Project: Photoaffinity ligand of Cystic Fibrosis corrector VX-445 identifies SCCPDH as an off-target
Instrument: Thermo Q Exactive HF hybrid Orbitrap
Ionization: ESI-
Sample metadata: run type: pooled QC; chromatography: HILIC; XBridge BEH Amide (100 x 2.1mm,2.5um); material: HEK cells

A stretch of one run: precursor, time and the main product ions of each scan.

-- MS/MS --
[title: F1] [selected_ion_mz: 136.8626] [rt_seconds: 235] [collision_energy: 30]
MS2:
136.8622 <10000>
85.9640 <331>
78.9592 <716>

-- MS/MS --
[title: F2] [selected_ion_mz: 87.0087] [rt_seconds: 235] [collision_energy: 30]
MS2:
87.0086 <10000>
58.1649 <7598>

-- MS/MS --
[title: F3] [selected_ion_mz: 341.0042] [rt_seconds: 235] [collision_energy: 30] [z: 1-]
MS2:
280.9842 <2607>
236.9950 <5801>
216.9889 <10000>
131.8663 <2448>
72.0841 <3223>

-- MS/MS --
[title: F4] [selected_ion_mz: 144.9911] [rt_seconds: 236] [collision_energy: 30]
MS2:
134.7261 <2690>
104.9951 <10000>
87.0086 <4783>
80.9960 <3845>
76.4208 <3228>
75.1875 <2876>
68.2525 <2683>
53.6200 <2537>

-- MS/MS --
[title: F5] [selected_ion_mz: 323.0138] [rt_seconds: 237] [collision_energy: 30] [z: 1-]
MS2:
282.9813 <7053>
219.0051 <7470>
216.9886 <5220>
198.9989 <10000>
198.8484 <3422>
147.9765 <3205>
73.9678 <3112>

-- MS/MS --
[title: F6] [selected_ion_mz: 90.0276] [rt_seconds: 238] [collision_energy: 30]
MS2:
90.0276 <10000>
74.0716 <811>
72.0169 <1021>

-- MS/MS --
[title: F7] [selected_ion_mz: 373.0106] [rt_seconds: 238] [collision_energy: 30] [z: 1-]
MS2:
329.9562 <4272>
269.0015 <6309>
268.2516 <3872>
248.9969 <10000>
228.9903 <5859>

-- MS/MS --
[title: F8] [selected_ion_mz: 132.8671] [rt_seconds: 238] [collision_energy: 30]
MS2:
132.8673 <10000>
128.3571 <144>
120.1037 <128>
64.3507 <159>

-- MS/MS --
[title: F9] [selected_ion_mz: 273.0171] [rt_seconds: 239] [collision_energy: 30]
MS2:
252.9897 <8418>
232.9840 <10000>
204.9906 <3053>
189.0133 <3513>
169.0077 <4407>
53.9068 <2920>

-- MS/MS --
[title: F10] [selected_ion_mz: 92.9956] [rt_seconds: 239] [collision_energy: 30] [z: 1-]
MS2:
92.9958 <10000>
82.5197 <450>
70.2624 <420>
69.0884 <403>
65.0144 <726>

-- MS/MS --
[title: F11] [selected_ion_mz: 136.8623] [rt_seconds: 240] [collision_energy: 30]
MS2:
136.8622 <10000>
116.9959 <421>
96.9745 <388>
78.9590 <847>

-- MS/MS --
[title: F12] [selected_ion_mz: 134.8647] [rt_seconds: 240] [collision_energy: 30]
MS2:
134.8648 <10000>
94.9942 <142>
66.9990 <155>
65.9984 <143>

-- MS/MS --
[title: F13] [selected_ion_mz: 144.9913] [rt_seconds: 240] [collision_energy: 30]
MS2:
104.9953 <9160>
102.0561 <5283>
87.0089 <3860>
84.0456 <2852>
74.0250 <3447>
58.0296 <10000>

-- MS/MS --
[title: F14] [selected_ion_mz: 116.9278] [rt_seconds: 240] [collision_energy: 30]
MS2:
116.9277 <10000>
99.9258 <2262>
73.0295 <699>
64.9880 <499>

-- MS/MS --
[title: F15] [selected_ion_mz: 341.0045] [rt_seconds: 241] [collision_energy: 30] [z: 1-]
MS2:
280.9839 <4192>
236.9963 <7441>
216.9899 <10000>

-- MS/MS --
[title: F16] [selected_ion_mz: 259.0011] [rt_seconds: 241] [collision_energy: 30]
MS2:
240.8166 <2971>
238.9941 <7568>
221.0455 <3201>
199.0009 <3293>
195.0050 <4536>
192.9893 <5483>
174.9986 <10000>
154.9925 <9341>
146.9380 <3811>
108.9152 <2690>

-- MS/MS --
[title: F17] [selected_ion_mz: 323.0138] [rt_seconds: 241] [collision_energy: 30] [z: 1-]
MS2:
302.9883 <5997>
282.9811 <7779>
264.7793 <4102>
262.9929 <5311>
219.0057 <6494>
198.9998 <10000>
178.9929 <5303>

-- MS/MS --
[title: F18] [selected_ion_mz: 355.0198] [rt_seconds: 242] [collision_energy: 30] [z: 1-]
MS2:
231.0050 <5796>
210.9993 <10000>
182.0488 <2913>
180.1928 <3008>
121.1085 <3572>

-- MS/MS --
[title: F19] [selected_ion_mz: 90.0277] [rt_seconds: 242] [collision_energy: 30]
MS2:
90.0277 <10000>
74.2033 <1130>
65.0961 <1243>
61.7572 <1038>

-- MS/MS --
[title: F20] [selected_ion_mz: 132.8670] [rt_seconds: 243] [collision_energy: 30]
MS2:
132.8673 <10000>
128.5094 <157>
103.3602 <157>
93.2345 <154>

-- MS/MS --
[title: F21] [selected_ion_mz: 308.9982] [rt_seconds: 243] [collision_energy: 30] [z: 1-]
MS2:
308.9986 <5396>
290.9148 <1914>
272.9026 <4150>
268.9826 <2820>
224.9967 <2739>
204.9890 <10000>
103.9161 <1609>

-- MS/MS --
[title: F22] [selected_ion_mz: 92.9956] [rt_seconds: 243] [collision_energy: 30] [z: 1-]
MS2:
92.9958 <10000>
65.0144 <890>
50.7168 <358>

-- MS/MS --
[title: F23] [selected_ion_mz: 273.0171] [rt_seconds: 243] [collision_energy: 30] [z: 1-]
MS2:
252.9906 <10000>
232.9846 <9494>
231.8453 <3633>
169.0081 <8999>
145.8517 <4634>
142.9927 <4773>
73.9211 <3863>
63.0406 <3595>

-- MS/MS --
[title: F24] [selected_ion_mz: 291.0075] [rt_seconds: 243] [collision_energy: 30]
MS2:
272.9010 <10000>
271.0034 <1993>
210.2166 <3677>
207.0048 <3521>
186.9987 <8296>
166.9917 <1768>
161.2047 <2017>
95.0399 <1710>
72.0678 <1661>
71.0636 <1638>

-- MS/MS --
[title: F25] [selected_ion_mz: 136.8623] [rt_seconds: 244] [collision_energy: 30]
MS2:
136.8623 <10000>
97.8568 <350>
78.9591 <1043>
50.9905 <419>

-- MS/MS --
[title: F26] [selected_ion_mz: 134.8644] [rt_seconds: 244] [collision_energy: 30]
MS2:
134.8646 <10000>
115.0198 <327>
107.0191 <170>
94.9935 <185>
66.9987 <261>

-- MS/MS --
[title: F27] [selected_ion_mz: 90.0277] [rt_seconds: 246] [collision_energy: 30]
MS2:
90.0273 <10000>
84.7442 <1703>
56.1717 <1790>
54.5809 <1730>
51.4417 <1967>

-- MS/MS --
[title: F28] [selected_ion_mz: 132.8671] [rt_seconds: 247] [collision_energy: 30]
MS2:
132.8671 <10000>
89.4370 <259>
68.0350 <273>
58.2289 <250>

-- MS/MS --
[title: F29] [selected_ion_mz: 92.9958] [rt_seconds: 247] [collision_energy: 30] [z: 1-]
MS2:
92.9956 <10000>
87.5652 <706>
86.4961 <755>
65.0140 <757>
52.5953 <718>

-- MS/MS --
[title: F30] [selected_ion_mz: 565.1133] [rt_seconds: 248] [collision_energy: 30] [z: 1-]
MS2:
565.1118 <4768>
433.0700 <735>
354.4038 <316>
353.1715 <264>
303.3370 <378>
271.0619 <10000>
207.8250 <1140>
139.0185 <5918>
55.9488 <252>
